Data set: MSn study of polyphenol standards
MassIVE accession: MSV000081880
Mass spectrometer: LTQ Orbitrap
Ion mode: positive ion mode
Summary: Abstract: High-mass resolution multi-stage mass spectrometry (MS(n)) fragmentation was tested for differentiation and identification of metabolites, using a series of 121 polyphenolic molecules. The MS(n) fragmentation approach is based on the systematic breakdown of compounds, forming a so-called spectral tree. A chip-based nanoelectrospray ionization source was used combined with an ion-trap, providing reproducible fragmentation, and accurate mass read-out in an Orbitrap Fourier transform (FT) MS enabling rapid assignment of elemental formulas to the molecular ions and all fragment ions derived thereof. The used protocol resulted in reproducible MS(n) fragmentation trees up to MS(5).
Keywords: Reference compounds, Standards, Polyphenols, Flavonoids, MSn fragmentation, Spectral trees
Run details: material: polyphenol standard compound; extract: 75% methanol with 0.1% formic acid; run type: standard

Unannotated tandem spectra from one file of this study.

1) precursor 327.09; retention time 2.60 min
peak	mz	rel_int [%]
1	299.0910	100
2	312.0624	62
3	284.0676	44
4	327.0858	36
5	191.0335	26
6	256.0725	21
7	267.0646	21
8	266.0569	19
9	135.0437	18
10	294.0520	18
11	239.0700	15
12	311.0545	14
13	313.0704	12
14	151.0385	12

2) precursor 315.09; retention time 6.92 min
peak	mz	rel_int [%]
1	300.0627	100
2	283.0602	27
3	272.0678	20
4	255.0650	18
5	287.0915	16
6	299.0550	12
7	285.0756	3
8	198.8997	3
9	151.0387	3
10	315.0866	3
11	227.0703	3
12	297.0757	2
13	271.0600	2
14	286.0827	2

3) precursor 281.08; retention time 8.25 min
peak	mz	rel_int [%]
1	253.0857	100
2	238.0623	10
3	266.0571	10

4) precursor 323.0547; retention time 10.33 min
peak	mz	rel_int [%]
1	297.0756	100
2	295.0598	95
3	296.0681	38
4	323.0546	30
5	310.0468	25
6	308.0311	16
7	321.0389	11
8	282.0524	11
9	309.0345	9
10	298.0792	8
11	307.0604	8
12	294.0528	7
13	269.0807	7
14	278.0576	7
